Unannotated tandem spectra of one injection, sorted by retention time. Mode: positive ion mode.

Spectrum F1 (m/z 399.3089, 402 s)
Product m/z	90.9709	98.9819	108.0817	115.0714	128.9547	175.0041	182.0909	264.2708	287.1238	399.3110
Relative	90	54	104	79	176	83	85	112	59	1000

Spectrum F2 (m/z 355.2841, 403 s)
Product m/z	77.0083	80.9490	90.9755	137.0605	153.1103	184.8858	218.1577	279.2506	316.2268	355.2814
Relative	77	95	117	80	155	97	77	70	70	1000

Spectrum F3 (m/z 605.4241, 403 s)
Product m/z	177.1129	200.9513	336.9271	415.2846	450.5036	477.3657	514.8896	601.9530	603.4071	605.4250
Relative	76	909	225	81	86	79	76	86	76	1000

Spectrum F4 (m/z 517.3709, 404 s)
Product m/z	80.9491	85.1041	128.9542	184.8862	184.9775	226.1467	293.1664	311.0103	337.2499	517.3698
Relative	56	64	107	57	44	48	48	43	46	1000

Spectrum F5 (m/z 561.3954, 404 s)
Product m/z	96.0912	158.9561	184.8835	216.9466	242.8473	266.8690	282.8175	363.2624	502.0132	561.4017
Relative	134	120	134	111	108	83	85	83	99	1000

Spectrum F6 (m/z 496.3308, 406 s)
Product m/z	90.9775	158.9612	184.8881	226.8755	226.9496	289.1880	376.2434	434.3349	437.1371	496.3311
Relative	642	839	158	111	1000	116	142	118	116	769

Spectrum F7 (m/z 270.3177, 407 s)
Product m/z	85.1014	100.0738	102.1299	124.0895	136.0878	184.2043	184.9853	186.2217	187.2280	270.3146
Relative	53	93	53	62	57	78	43	353	69	1000

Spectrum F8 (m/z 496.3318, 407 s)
Product m/z	83.0638	90.9768	109.1049	158.9633	226.9520	433.3115	452.3389	453.2540	493.2285	496.3300
Relative	134	896	106	1000	602	104	210	153	149	870

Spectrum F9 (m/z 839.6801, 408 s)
Product m/z	146.9832	184.0725	226.9522	362.9305	430.9143	656.5967	657.6123	776.6025	780.5828	781.5993
Relative	125	1000	539	165	205	495	250	146	607	188

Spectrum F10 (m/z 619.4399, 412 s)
Product m/z	200.9530	351.9556	393.9785	415.9750	455.9908	475.9892	477.9944	540.0125	558.0095	619.4378
Relative	286	325	242	412	490	412	356	430	381	1000

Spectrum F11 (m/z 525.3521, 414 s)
Product m/z	161.1141	253.8746	283.2609	320.8680	469.8547	522.5016	522.6007	522.7668	523.3041	525.3493
Relative	92	114	134	178	119	108	143	79	94	1000

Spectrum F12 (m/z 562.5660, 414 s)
Product m/z	90.9777	147.0005	158.9648	218.9141	226.9510	281.2945	282.2757	559.3836	560.3749	562.5674
Relative	496	157	465	134	611	729	819	635	333	1000

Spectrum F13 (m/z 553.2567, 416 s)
Product m/z	158.9582	216.9213	226.9500	276.3048	283.2923	419.1834	535.5798	550.6281	551.6286	553.2585
Relative	38	59	101	60	43	79	40	166	137	1000

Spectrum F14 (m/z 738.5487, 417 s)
Product m/z	184.0720	200.9515	226.9531	264.9344	294.9434	680.5033	702.9609	736.4782	736.5440	738.5502
Relative	53	77	73	22	28	37	24	26	50	1000

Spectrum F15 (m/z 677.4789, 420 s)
Product m/z	90.9785	158.9589	200.9529	201.9568	264.2720	282.2813	292.2934	336.9253	404.9213	677.4809
Relative	50	53	1000	64	147	80	54	241	72	539

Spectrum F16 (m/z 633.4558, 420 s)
Product m/z	90.9767	158.9655	226.9532	252.2702	264.2692	265.2740	282.2757	294.8555	362.8451	633.4574
Relative	348	360	1000	64	424	82	81	51	53	670

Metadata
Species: Cutibacterium acnes
MS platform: maXis
Method: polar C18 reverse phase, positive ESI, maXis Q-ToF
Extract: methanol
Material: bacterial culture
Medium: fecal culture medium with bile salts
Time: 72 h anaerobic incubation
Strain: Propionibacterium acnes HL007PA1
Title: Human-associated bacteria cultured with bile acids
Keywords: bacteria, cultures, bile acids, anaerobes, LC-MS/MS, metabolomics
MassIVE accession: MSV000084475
